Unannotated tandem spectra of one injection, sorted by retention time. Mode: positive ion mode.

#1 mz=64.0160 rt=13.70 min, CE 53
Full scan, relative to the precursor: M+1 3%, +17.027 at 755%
strong (>30%): 62.510 64.018

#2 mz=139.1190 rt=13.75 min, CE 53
strong (>30%): 92.110
medium (5-30%): 74.087
weak (<5%): 61.064 86.875 86.927 101.113 122.068 139.121

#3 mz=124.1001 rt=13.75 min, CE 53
strong (>30%): 77.091
medium (5-30%): 59.068
weak (<5%): 61.065 75.076 81.053

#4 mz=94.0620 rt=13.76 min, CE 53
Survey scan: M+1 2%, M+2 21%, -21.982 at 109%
strong (>30%): 52.019 92.003 94.065

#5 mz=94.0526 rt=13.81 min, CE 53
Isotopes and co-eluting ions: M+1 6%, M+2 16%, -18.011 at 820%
strong (>30%): 52.019 52.415 52.771 61.485 62.494 67.041 67.659 72.646

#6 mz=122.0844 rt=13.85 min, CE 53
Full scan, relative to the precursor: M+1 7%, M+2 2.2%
strong (>30%): 75.076
medium (5-30%): 105.070 122.085
weak (<5%): 79.055 95.049 103.055

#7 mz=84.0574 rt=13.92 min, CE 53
strong (>30%): 56.050 63.898 70.940

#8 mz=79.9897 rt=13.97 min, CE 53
strong (>30%): 50.446 53.022 60.194 62.083 64.216 78.042

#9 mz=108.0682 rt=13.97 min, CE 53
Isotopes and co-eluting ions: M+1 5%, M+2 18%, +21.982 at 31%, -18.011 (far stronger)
strong (>30%): 63.000 69.054 77.102 81.033 96.997

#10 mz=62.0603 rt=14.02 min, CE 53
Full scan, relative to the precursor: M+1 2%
strong (>30%): 62.060
medium (5-30%): 51.615 53.403 56.023 59.863

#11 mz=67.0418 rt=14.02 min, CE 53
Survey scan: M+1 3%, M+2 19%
strong (>30%): 66.034 67.029
medium (5-30%): 67.042

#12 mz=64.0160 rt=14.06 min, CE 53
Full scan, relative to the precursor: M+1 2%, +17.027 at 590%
strong (>30%): 56.165 64.019

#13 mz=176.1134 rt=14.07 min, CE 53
strong (>30%): 111.081 129.105
medium (5-30%): 91.054 92.000 92.004 101.069 126.093
weak (<5%): 50.984 124.153 129.951

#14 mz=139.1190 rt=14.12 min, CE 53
strong (>30%): 92.110
medium (5-30%): 74.087 107.856 121.040

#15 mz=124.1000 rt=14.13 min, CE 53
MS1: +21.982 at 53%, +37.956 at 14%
strong (>30%): 59.068 77.091
medium (5-30%): 56.975 81.053 92.003

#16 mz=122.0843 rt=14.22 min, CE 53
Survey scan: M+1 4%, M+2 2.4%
strong (>30%): 75.076
medium (5-30%): 105.070 122.085
weak (<5%): 79.054 95.050 103.055

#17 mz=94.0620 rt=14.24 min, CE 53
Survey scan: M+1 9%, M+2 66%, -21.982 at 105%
strong (>30%): 50.250 52.019 86.767 92.003

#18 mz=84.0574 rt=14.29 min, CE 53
strong (>30%): 53.902 56.050

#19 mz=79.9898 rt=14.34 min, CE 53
strong (>30%): 52.550 58.611 59.404 69.921

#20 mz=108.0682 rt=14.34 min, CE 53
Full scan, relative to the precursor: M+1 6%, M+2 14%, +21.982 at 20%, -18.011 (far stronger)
strong (>30%): 60.100 63.000 70.590

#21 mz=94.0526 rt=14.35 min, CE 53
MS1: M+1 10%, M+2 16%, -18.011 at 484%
strong (>30%): 52.019 52.438 55.510 58.498 72.405

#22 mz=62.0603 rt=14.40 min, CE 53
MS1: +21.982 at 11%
strong (>30%): 62.060

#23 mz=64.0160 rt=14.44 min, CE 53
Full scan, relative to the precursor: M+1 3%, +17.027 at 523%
strong (>30%): 50.427 54.454 64.018

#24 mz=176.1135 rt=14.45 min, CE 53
strong (>30%): 111.081 129.105
medium (5-30%): 63.907 92.001 98.078 101.069

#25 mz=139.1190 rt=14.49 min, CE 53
strong (>30%): 92.110
medium (5-30%): 50.901 54.034 60.057 74.087 92.003 133.978

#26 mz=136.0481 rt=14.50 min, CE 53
strong (>30%): 92.024 119.035
medium (5-30%): 91.054 92.003

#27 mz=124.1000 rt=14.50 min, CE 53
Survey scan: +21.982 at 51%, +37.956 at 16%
strong (>30%): 59.068 77.091
medium (5-30%): 77.938 81.053 83.061

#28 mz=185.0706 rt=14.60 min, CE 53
strong (>30%): 72.076 87.100 98.984 125.000 126.003
medium (5-30%): 57.053 59.069 60.081 61.084 71.073 105.110
weak (<5%): 56.050 58.065 71.069 86.096 99.988 116.995

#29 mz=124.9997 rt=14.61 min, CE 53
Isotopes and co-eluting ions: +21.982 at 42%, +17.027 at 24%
strong (>30%): 60.057 78.067 79.107 84.045 88.123 92.001 92.007
medium (5-30%): 64.887 94.019

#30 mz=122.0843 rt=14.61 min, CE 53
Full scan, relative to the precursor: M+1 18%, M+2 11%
strong (>30%): 75.076 105.070
medium (5-30%): 79.054 122.085
weak (<5%): 85.966

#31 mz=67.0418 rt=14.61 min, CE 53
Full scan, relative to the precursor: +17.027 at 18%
strong (>30%): 52.194 52.587 62.061

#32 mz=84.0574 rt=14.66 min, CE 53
strong (>30%): 52.832 53.086 56.050 56.089 57.315 59.609 72.145

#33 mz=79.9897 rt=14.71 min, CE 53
strong (>30%): 53.022 58.982 66.298

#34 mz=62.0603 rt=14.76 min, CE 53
strong (>30%): 62.060
medium (5-30%): 53.607 55.284

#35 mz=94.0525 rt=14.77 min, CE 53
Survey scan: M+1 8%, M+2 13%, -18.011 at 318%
strong (>30%): 52.019 79.086 92.003

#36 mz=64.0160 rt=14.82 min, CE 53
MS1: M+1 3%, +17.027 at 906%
strong (>30%): 64.019

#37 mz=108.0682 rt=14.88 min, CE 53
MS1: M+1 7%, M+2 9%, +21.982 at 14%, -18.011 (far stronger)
strong (>30%): 63.000 82.937 99.089

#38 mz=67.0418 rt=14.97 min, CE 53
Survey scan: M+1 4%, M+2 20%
strong (>30%): 51.195 52.250 57.808 67.042

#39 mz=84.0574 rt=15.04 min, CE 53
strong (>30%): 56.050 84.056

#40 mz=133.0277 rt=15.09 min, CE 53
strong (>30%): 70.065 87.100
medium (5-30%): 71.046 76.036

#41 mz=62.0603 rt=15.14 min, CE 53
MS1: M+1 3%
strong (>30%): 62.060

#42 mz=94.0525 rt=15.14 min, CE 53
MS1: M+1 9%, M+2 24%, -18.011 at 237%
strong (>30%): 52.018 52.306 66.539 72.996 86.379

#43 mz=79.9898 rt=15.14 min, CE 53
strong (>30%): 52.453 56.215 56.356 59.165 66.802 67.652

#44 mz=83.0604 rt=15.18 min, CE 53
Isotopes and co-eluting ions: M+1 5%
strong (>30%): 83.061
medium (5-30%): 56.143

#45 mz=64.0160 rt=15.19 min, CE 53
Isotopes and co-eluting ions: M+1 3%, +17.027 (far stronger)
strong (>30%): 52.495 64.018

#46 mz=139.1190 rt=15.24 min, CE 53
strong (>30%): 92.110
medium (5-30%): 79.949 84.106 92.005 121.040

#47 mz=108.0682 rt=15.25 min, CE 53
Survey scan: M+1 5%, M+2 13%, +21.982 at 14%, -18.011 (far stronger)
strong (>30%): 54.795 56.273 62.113 63.000 65.735 72.081 76.660 86.399 86.798

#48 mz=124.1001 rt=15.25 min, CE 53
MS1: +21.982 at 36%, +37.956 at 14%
strong (>30%): 77.091
medium (5-30%): 59.068 61.020 81.053

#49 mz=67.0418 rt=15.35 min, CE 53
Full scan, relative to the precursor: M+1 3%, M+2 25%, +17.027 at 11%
strong (>30%): 66.034 67.029

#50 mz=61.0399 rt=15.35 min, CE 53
strong (>30%): 61.040
medium (5-30%): 54.923

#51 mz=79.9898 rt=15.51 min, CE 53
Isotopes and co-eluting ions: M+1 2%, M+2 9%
strong (>30%): 51.628 52.076 52.979 53.003

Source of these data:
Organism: Mus musculus
Mass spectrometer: Thermo Q Exactive Orbitrap
Dose: 3 µg per mouse
Time: 4 h after injection
Material: duodenum intestinal content
Treatment: intracerebroventricular leptin
This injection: treatment group: Leptin; sample source: Intestinal content
Study: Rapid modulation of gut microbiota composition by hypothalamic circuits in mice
